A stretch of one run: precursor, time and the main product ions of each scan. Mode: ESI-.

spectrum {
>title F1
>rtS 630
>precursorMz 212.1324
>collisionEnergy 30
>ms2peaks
92.0493:32
134.0266:7
136.0425:19
141.0004:33
146.0965:45
148.1122:100
156.0117:21
}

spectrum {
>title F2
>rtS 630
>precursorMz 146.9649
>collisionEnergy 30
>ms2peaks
73.6099:94
76.3713:93
77.6189:81
108.3988:82
145.4312:75
146.9646:100
}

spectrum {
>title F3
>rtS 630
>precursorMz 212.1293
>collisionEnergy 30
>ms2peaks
92.0493:29
136.0426:23
141.0005:34
146.0965:49
148.1122:100
156.0117:21
}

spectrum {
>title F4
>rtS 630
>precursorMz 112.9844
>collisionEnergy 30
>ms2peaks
75.1936:94
75.4228:79
97.2057:82
104.7998:100
}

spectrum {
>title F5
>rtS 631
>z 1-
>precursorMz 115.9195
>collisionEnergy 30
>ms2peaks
89.0134:20
99.9242:21
115.9195:100
}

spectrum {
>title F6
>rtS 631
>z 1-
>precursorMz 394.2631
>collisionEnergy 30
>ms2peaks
127.1020:14
214.8861:100
300.7387:14
326.1874:14
334.2670:14
}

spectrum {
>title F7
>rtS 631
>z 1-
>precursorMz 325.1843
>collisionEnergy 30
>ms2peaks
92.9270:3
174.9560:1
183.0120:2
188.9712:2
325.1845:100
}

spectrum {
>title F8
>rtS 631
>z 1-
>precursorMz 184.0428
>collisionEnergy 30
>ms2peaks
76.9688:6
94.9794:3
150.0017:1
157.0512:1
164.0162:1
166.0321:13
182.0279:2
184.0428:100
}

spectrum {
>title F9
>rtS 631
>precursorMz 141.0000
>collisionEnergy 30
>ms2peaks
71.5786:91
73.3642:100
79.2326:81
82.5916:91
103.7606:85
}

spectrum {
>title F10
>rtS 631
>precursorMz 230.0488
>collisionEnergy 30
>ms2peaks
184.0425:66
203.9717:44
217.5745:100
}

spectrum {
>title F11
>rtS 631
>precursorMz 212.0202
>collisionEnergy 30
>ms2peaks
92.0493:27
136.0426:23
141.0003:30
146.0964:45
148.1121:100
156.0111:20
}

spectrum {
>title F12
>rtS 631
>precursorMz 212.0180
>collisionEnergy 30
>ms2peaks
92.0493:30
136.0427:23
141.0004:28
146.0965:46
148.1122:100
156.0115:21
}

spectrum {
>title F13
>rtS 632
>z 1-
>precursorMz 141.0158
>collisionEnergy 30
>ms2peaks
91.8385:75
100.9159:100
116.3732:84
136.6254:77
}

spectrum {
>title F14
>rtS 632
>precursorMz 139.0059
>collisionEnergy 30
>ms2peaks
96.9588:100
139.0060:47
}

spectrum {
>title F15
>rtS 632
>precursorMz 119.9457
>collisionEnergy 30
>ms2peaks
76.0713:91
83.0997:100
}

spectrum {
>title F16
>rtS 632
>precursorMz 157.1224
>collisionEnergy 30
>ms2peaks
75.0074:13
89.0231:7
98.9380:30
113.9250:100
114.9327:4
130.0401:4
157.1225:60
}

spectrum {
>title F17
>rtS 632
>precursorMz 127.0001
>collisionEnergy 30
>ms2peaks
88.3562:100
100.6817:89
}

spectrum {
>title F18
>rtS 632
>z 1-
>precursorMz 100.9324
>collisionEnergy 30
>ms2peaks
99.9046:1
99.9246:75
100.9324:100
}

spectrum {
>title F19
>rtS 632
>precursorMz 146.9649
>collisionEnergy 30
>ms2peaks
96.7297:90
104.0776:100
130.2328:97
}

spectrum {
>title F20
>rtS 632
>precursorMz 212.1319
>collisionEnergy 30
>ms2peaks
92.0493:28
134.0270:6
136.0426:19
141.0004:31
146.0965:49
148.1122:100
156.0116:22
}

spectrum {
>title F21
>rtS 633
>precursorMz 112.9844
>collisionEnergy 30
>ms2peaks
83.7503:97
91.4506:100
95.0491:97
102.4645:100
}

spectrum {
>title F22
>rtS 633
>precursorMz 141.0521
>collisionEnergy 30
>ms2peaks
90.0514:98
95.6533:100
}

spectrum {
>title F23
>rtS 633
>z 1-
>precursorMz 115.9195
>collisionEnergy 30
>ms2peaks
89.0131:40
93.0928:7
99.9244:16
115.9198:100
}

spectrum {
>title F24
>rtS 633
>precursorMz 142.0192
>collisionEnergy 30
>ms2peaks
74.3882:100
115.0290:91
}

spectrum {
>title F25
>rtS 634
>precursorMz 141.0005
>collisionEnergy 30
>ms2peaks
72.0184:61
77.0986:64
78.0685:100
82.0341:68
104.0795:73
107.9124:66
111.1199:80
113.0051:85
119.9827:67
132.0218:62
136.0835:68
}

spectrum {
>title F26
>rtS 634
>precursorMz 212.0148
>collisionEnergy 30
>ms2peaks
92.0493:30
136.0426:18
141.0005:29
146.0965:43
148.1122:100
156.0116:20
212.0114:6
}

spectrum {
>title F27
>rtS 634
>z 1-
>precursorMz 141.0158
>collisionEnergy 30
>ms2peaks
84.2528:68
85.6017:63
92.3345:66
97.9391:63
99.0051:72
126.7805:69
141.0191:100
}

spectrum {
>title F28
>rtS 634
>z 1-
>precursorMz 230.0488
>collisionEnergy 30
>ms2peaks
74.5721:30
155.6612:28
161.3824:26
174.6599:25
184.0430:61
190.8828:29
215.6605:100
}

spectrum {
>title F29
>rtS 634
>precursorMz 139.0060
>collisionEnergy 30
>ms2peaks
96.9589:100
139.0056:37
}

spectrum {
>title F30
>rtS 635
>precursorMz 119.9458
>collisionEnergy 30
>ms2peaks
73.0964:94
75.6039:87
79.4873:100
}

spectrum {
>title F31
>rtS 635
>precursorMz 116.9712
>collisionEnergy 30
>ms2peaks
73.8765:5
90.0085:8
99.9245:100
}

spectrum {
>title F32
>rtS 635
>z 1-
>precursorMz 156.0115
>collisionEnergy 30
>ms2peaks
78.9723:2
88.0026:5
92.0493:41
156.0115:100
}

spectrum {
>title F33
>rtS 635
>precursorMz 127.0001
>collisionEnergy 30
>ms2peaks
114.7656:100
}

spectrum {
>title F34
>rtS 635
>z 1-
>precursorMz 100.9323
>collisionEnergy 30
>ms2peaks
99.9246:71
100.9121:1
100.9323:100
}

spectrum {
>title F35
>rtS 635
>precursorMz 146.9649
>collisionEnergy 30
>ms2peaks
128.3935:94
135.0353:100
}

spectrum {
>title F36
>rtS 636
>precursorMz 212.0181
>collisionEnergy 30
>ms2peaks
92.0493:29
136.0427:19
141.0005:30
146.0966:44
148.1122:100
156.0116:22
}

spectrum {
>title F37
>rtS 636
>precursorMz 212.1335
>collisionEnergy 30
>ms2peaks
92.0493:30
134.0267:6
136.0428:18
141.0005:29
146.0964:48
148.1122:100
156.0115:19
}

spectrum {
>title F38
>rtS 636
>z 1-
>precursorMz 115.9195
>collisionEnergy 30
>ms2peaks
77.0052:5
89.0134:24
91.0312:5
99.9247:21
115.9195:100
}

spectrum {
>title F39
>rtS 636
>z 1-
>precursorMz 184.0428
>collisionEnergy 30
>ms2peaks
76.9686:6
94.9793:3
157.0513:1
164.0170:1
166.0320:12
182.0276:2
184.0428:100
}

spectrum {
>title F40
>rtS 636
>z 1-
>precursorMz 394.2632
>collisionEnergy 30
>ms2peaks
219.6755:55
220.7271:100
370.2012:62
}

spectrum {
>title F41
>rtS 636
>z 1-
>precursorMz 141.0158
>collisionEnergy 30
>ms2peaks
72.1218:93
74.1762:95
75.0004:100
79.4956:100
85.6882:97
}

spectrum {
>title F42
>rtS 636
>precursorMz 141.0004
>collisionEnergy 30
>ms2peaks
98.9544:100
99.0054:78
114.0092:80
}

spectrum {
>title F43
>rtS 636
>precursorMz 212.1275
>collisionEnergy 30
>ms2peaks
92.0493:30
134.0268:7
136.0426:22
141.0005:28
146.0965:47
148.1122:100
156.0114:20
212.1239:12
}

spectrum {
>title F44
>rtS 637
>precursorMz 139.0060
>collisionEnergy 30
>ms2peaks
96.9588:100
139.0056:32
}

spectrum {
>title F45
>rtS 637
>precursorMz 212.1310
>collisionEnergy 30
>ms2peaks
92.0493:23
134.0270:6
136.0427:23
141.0005:30
146.0966:40
148.1122:100
156.0114:21
212.1326:6
}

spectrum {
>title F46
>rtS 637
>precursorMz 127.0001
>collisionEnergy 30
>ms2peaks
79.0753:100
85.0939:80
114.6777:86
}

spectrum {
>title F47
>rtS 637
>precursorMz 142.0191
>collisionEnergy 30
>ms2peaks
91.8355:58
102.1637:68
115.0289:100
117.8548:61
}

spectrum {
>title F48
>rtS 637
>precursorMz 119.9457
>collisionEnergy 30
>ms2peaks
73.3604:100
}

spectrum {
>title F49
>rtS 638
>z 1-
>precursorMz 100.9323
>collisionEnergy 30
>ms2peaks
99.9245:72
100.9323:100
}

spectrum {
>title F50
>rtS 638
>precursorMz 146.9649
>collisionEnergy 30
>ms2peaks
106.1506:100
}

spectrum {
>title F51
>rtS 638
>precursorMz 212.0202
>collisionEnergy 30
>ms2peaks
92.0493:30
134.0269:6
136.0425:21
141.0005:26
146.0966:47
148.1121:100
156.0115:21
}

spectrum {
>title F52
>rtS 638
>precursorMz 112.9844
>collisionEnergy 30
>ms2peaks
71.9428:100
}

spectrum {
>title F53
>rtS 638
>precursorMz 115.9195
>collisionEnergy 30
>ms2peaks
89.0133:50
99.9243:12
115.9194:100
}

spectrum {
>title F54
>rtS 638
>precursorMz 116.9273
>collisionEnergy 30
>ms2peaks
90.0081:5
99.9247:24
112.0289:1
116.9270:100
}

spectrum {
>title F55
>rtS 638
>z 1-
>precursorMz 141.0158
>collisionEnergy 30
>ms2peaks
80.3432:100
108.3553:83
127.1585:87
128.9292:87
}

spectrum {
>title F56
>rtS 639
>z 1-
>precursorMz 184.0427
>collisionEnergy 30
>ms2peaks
76.9687:6
94.9791:4
157.0514:1
164.0175:1
166.0322:14
182.0275:2
184.0428:100
}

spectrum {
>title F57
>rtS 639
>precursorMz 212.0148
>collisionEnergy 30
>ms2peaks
92.0493:29
134.0267:7
136.0426:21
141.0005:29
146.0966:43
148.1122:100
156.0114:19
}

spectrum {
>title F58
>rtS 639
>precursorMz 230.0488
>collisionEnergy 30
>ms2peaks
84.0649:25
135.6600:28
141.1444:26
184.0424:54
200.5047:26
218.5115:100
}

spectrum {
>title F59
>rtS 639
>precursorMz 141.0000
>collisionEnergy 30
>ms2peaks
74.0930:88
91.8705:90
102.4800:94
134.6326:100
}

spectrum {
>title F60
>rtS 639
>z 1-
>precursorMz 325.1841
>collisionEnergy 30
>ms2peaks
174.9558:1
183.0121:4
188.9713:3
192.0781:1
325.1845:100
}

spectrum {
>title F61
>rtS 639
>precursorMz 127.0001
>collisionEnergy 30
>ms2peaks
110.0478:100
}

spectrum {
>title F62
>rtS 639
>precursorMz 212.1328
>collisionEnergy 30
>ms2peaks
92.0493:31
134.0271:6
136.0427:22
141.0005:30
146.0965:45
148.1122:100
156.0116:18
}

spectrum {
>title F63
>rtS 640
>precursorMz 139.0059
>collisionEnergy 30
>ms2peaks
76.9232:4
96.9589:100
107.0222:4
139.0065:38
}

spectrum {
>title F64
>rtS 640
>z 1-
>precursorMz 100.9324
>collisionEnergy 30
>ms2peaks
85.0356:1
100.9324:100
}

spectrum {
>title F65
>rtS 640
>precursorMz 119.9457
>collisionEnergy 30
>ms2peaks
99.2634:85
110.3009:63
119.9454:100
}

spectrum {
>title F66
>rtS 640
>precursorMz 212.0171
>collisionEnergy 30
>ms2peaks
92.0493:30
134.0267:6
136.0430:21
141.0005:30
146.0965:46
148.1122:100
156.0115:23
212.0149:6
}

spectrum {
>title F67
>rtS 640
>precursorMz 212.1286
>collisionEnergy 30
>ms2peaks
92.0494:28
136.0428:22
141.0004:32
146.0966:47
148.1122:100
156.0116:24
}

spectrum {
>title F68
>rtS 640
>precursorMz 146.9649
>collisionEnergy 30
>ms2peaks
73.1864:96
80.4052:100
}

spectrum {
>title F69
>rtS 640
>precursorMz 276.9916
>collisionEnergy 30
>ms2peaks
84.9893:4
108.9996:4
112.9844:71
127.0001:100
127.0368:7
141.0161:14
259.1993:3
}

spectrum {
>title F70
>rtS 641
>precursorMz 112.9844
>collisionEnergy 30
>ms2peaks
79.4481:100
89.7592:93
}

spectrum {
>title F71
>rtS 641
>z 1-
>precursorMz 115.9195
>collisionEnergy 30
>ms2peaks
89.0134:63
99.9246:22
115.9195:100
}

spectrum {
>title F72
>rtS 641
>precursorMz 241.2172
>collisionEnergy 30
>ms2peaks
87.0073:11
97.0646:2
100.9323:2
115.9194:5
144.9986:2
172.9925:3
197.1538:3
225.0243:10
241.2172:100
}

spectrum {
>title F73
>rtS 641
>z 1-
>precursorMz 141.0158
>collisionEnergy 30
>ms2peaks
84.6454:89
109.9633:86
114.4664:89
122.9102:100
129.8284:93
}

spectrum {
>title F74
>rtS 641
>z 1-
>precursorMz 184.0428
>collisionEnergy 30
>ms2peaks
76.9688:5
94.9793:3
164.0173:1
166.0321:13
182.0273:2
184.0428:100
}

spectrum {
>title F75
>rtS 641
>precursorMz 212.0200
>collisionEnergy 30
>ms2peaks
92.0493:26
136.0427:22
141.0004:31
146.0965:43
148.1122:100
156.0115:18
}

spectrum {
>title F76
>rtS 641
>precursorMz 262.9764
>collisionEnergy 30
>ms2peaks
112.9845:100
127.0002:37
220.7249:3
}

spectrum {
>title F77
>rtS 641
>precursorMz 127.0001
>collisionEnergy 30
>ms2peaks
75.6497:95
84.9900:100
91.2646:97
98.8414:99
}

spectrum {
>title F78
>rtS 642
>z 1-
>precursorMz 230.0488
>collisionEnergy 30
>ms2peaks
145.9903:17
184.0429:100
208.6863:18
218.5137:65
221.3166:17
}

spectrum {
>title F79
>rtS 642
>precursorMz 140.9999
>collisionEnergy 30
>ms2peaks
121.3190:100
137.8852:82
}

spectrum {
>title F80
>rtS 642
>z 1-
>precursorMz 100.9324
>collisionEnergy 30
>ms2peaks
73.0966:1
100.9324:100
}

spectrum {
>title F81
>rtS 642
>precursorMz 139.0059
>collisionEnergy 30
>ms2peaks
73.5178:3
79.0023:3
87.6350:3
90.1333:3
96.9588:100
99.4583:3
139.0057:28
}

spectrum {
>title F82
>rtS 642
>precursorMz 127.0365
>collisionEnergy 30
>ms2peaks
84.9893:94
102.6341:100
}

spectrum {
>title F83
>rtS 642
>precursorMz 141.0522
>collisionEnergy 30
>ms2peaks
74.8291:100
76.8313:91
104.4039:99
}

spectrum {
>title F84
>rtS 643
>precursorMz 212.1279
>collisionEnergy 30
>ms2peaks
92.0493:28
136.0426:23
141.0004:27
146.0966:45
148.1121:100
156.0114:20
212.1240:9
}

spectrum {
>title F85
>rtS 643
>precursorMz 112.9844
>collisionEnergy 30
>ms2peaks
82.0412:85
84.9899:95
86.8181:96
106.3354:100
}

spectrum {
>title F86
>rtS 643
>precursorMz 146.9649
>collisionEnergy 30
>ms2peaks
118.4409:79
126.9191:92
130.1732:100
142.8067:93
}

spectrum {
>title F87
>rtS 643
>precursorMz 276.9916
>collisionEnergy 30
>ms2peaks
112.9844:60
127.0001:100
127.0359:6
141.0155:10
}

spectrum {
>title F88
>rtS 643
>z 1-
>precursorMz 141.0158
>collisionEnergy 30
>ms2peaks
74.4284:84
81.3973:86
91.3392:100
103.7494:95
103.7571:91
104.5518:82
133.0911:84
}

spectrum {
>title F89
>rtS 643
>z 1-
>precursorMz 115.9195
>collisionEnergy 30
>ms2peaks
89.0133:33
99.9243:16
115.9191:100
}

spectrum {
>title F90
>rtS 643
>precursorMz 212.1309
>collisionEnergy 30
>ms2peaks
92.0493:31
134.0273:6
136.0426:22
141.0004:32
146.0964:45
148.1122:100
156.0115:21
212.1323:6
}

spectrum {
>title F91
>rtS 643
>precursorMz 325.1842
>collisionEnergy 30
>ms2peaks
174.9544:1
183.0113:3
188.9713:2
255.1599:1
274.0923:1
319.2720:1
325.1845:100
}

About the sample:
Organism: Homo sapiens
Instrument: Thermo Q Exactive HF hybrid Orbitrap
Sample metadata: material: iPSC-derived cardiomyocytes; method: reversed phase C18, negative mode; treatment: fatty acid supplementation; time: 6 days; genotype: HADHA mutant; mass range: lowmz
Study: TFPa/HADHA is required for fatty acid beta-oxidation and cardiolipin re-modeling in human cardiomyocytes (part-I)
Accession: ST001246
